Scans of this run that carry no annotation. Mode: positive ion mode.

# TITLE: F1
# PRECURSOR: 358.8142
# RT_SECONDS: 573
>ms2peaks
* 190.9036 (100)
* 163.0750 (99)
* 184.8934 (44)
* 208.9221 (41)
* 267.1893 (41)
* 261.1378 (40)
* 83.0839 (32)
* 105.0452 (28)
* 225.1884 (28)
* 141.0873 (27)
* 242.8754 (25)
* 242.8475 (22)
* 357.2320 (22)
* 357.1343 (20)

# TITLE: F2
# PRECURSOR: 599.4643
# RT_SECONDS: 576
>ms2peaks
* 411.3635 (100)
* 226.9540 (54)
* 360.9731 (37)
* 157.1219 (33)
* 488.8022 (32)
* 529.7021 (32)
* 206.8930 (31)
* 294.9598 (30)
* 319.3037 (29)
* 243.8525 (28)
* 581.6276 (28)
* 90.9766 (28)
* 205.1040 (28)
* 283.2285 (28)

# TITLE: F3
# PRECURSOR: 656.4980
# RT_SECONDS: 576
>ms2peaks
* 175.1327 (100)
* 226.9491 (89)
* 309.2775 (80)
* 274.1590 (68)
* 272.1969 (63)
* 201.1687 (62)
* 458.9468 (60)
* 361.9028 (59)
* 241.1932 (58)
* 299.7486 (58)
* 173.1533 (57)
* 175.0380 (57)
* 109.0990 (56)
* 476.8383 (56)

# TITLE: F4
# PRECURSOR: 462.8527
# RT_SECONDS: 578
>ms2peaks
* 226.9517 (100)
* 158.9641 (64)
* 90.9815 (57)
* 446.2550 (43)
* 226.9908 (43)
* 127.1455 (41)
* 113.1304 (38)
* 387.1083 (37)
* 350.7987 (35)
* 329.1609 (34)
* 461.2831 (34)
* 183.2137 (29)
* 337.0995 (29)
* 278.9853 (28)

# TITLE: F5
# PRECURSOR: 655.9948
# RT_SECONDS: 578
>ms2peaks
* 173.1537 (100)
* 280.8954 (100)
* 602.4150 (85)
* 269.7200 (77)
* 89.0603 (74)
* 422.8778 (70)
* 284.8195 (69)
* 327.7558 (67)
* 557.4427 (66)
* 653.9775 (64)
* 481.3761 (63)
* 290.2160 (58)
* 204.1540 (57)
* 427.2906 (57)

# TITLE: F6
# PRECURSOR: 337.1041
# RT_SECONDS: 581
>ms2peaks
* 337.1030 (100)
* 128.0865 (28)
* 320.2881 (20)
* 275.2395 (20)
* 291.1584 (19)
* 323.2013 (19)
* 228.9569 (18)
* 242.8445 (17)
* 321.2850 (17)
* 165.0919 (16)
* 185.8894 (16)
* 298.0678 (16)
* 151.0957 (16)
* 212.0340 (15)

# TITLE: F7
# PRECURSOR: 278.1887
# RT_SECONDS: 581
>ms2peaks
* 118.0738 (100)
* 193.1026 (97)
* 230.1043 (90)
* 224.8605 (84)
* 219.1647 (78)
* 261.8902 (78)
* 271.0048 (78)
* 178.0835 (76)
* 210.8893 (76)
* 260.1911 (73)
* 80.9524 (69)
* 205.0982 (67)
* 124.1109 (66)
* 191.0831 (64)

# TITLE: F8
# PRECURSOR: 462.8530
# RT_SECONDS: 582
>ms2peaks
* 226.9514 (100)
* 158.9692 (86)
* 395.0337 (43)
* 426.7321 (41)
* 295.0894 (37)
* 90.9773 (36)
* 256.9626 (34)
* 394.8954 (33)
* 116.0521 (31)
* 326.9755 (31)
* 341.1117 (31)
* 335.1862 (30)
* 239.1506 (29)
* 327.9972 (28)

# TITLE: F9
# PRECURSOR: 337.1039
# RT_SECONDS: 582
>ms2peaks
* 337.1029 (100)
* 200.9515 (30)
* 276.1670 (25)
* 99.0847 (24)
* 169.0489 (23)
* 98.9166 (22)
* 190.8936 (16)
* 289.1504 (16)
* 297.1453 (14)
* 320.8149 (13)
* 168.8189 (10)

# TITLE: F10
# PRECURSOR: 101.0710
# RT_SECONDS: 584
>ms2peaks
* 101.0718 (100)
* 100.2895 (25)

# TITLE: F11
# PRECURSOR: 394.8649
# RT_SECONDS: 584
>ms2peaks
* 90.9756 (100)
* 226.9471 (68)
* 158.9623 (56)
* 377.3344 (54)
* 184.8908 (39)
* 251.1516 (33)
* 239.1568 (31)
* 282.8638 (31)
* 175.1116 (27)
* 269.8639 (27)
* 190.8956 (26)
* 256.2111 (25)
* 169.0928 (25)
* 346.7893 (22)

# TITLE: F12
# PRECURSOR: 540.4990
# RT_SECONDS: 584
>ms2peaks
* 233.2239 (100)
* 133.0831 (94)
* 516.8151 (90)
* 522.4971 (90)
* 250.2547 (86)
* 538.4131 (84)
* 159.1216 (80)
* 258.2452 (80)
* 538.4465 (80)
* 175.0112 (79)
* 194.0320 (79)
* 336.0312 (79)
* 193.1220 (76)
* 104.0772 (74)

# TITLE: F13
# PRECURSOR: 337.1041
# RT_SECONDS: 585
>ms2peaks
* 337.1040 (100)
* 229.1557 (14)
* 82.9428 (13)
* 267.0988 (13)
* 249.1240 (13)
* 168.0813 (12)
* 268.8463 (12)
* 222.9630 (11)
* 306.9851 (10)
* 321.2462 (10)
* 132.9832 (10)
* 211.1235 (10)
* 319.2825 (8)
* 156.0598 (7)

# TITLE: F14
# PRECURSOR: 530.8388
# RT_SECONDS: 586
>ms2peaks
* 226.9543 (100)
* 171.1335 (73)
* 342.8105 (59)
* 326.8896 (54)
* 316.7513 (50)
* 210.9185 (49)
* 161.1089 (47)
* 228.9542 (47)
* 296.8637 (47)
* 165.0896 (46)
* 298.8787 (44)
* 362.9291 (44)
* 90.9748 (43)
* 327.2204 (43)

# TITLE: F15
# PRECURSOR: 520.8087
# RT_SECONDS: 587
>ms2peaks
* 226.9484 (100)
* 216.9241 (75)
* 450.9000 (56)
* 207.9153 (50)
* 229.0536 (46)
* 217.9455 (40)
* 428.7599 (40)
* 140.9696 (39)
* 389.2556 (38)
* 235.2139 (37)
* 519.2776 (37)
* 188.9734 (36)
* 476.2141 (36)
* 133.0888 (35)

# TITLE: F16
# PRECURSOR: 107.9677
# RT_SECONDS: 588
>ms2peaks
* 99.5108 (100)

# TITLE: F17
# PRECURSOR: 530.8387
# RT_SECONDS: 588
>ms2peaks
* 226.9529 (100)
* 324.8120 (34)
* 192.9151 (33)
* 392.7932 (31)
* 158.9655 (31)
* 200.9506 (30)
* 284.8301 (29)
* 235.9155 (27)
* 320.3347 (26)
* 459.2837 (25)
* 321.8593 (25)
* 184.8871 (24)
* 403.2512 (24)
* 352.8352 (23)

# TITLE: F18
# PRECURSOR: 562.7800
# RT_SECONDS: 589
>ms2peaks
* 226.9496 (100)
* 158.9646 (83)
* 184.8883 (76)
* 90.9805 (61)
* 283.1584 (48)
* 161.0130 (46)
* 359.2531 (46)
* 393.7866 (45)
* 108.0902 (43)
* 146.8813 (43)
* 362.9475 (43)
* 210.8780 (42)
* 364.8778 (42)
* 430.9151 (40)

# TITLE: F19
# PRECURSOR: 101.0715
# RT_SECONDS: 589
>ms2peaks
* 101.0715 (100)
* 75.9577 (45)

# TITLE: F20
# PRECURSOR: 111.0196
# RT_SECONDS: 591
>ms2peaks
* 97.0099 (100)

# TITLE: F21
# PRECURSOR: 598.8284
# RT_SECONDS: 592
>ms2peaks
* 226.9517 (100)
* 158.9617 (40)
* 90.9727 (36)
* 430.9118 (36)
* 596.6086 (35)
* 284.8126 (34)
* 348.8019 (32)
* 222.9149 (32)
* 227.2093 (32)
* 163.1156 (31)
* 396.8528 (31)
* 462.8767 (29)
* 224.8542 (28)
* 213.0075 (27)

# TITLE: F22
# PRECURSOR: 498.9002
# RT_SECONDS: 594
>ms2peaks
* 226.9487 (100)
* 158.9637 (85)
* 184.8885 (58)
* 362.9191 (41)
* 90.9766 (39)
* 476.8423 (36)
* 252.8700 (34)
* 280.9046 (32)
* 352.0995 (31)
* 463.3777 (30)
* 429.3354 (29)
* 182.8959 (29)
* 433.1830 (29)
* 235.2104 (28)

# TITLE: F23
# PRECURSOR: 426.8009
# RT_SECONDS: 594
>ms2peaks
* 90.9752 (100)
* 194.9190 (43)
* 123.1163 (42)
* 232.0655 (36)
* 132.9899 (32)
* 382.8725 (32)
* 230.0048 (29)
* 184.8762 (27)
* 195.0634 (27)
* 298.8680 (27)
* 83.0876 (27)
* 300.8576 (27)
* 185.8922 (26)
* 389.2195 (25)

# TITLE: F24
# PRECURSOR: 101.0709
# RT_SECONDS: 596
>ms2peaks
* 101.0703 (100)
* 91.9612 (8)

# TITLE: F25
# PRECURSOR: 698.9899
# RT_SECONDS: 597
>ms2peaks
* 696.0016 (100)
* 698.9825 (90)
* 226.9498 (70)
* 695.5805 (50)
* 696.4979 (47)
* 214.1595 (45)
* 115.1107 (44)
* 430.9183 (42)
* 288.9419 (42)
* 301.7197 (42)
* 244.1904 (41)
* 347.2960 (41)
* 158.9596 (40)
* 231.1968 (39)

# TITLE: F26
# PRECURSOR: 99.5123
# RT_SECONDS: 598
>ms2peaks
* 97.0099 (100)
* 98.0080 (62)
* 97.0296 (41)
* 88.0221 (39)
* 87.9997 (24)
* 81.9103 (13)

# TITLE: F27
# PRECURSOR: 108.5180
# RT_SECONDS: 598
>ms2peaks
* 98.0140 (100)
* 100.0127 (89)
* 106.0147 (50)
* 97.0256 (49)
* 90.9499 (39)
* 88.0202 (34)
* 106.0311 (29)
* 92.9514 (27)
* 100.0725 (17)
* 98.9936 (12)
* 100.9934 (7)

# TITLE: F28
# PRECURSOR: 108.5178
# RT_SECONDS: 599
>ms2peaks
* 87.0038 (100)
* 98.0144 (66)
* 99.0153 (43)
* 96.0103 (39)
* 90.9465 (32)
* 95.0315 (31)
* 97.0256 (28)
* 105.0120 (23)
* 86.0064 (23)
* 100.0267 (21)
* 88.0220 (18)
* 98.9600 (17)
* 100.0864 (17)
* 106.0187 (16)

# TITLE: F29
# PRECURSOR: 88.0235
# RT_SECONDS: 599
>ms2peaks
* 88.0230 (100)
* 79.0180 (73)
* 86.0138 (12)

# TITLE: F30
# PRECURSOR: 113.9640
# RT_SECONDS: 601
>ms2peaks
* 113.9639 (100)
* 94.0450 (29)
* 97.0059 (26)
* 102.0106 (26)
* 90.0006 (24)
* 105.9450 (24)
* 108.0092 (24)
* 90.9460 (24)
* 93.0222 (23)
* 95.9769 (22)
* 95.0424 (20)
* 96.0840 (19)
* 101.9243 (15)
* 100.9373 (13)

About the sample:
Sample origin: Homo sapiens
Mass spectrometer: maXis
Time: week 9
Method: C18 positive ESI, maXis Q-TOF
Clinical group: healthy
Treatment: personal products resumed
Material: skin swab, Foot
Dataset: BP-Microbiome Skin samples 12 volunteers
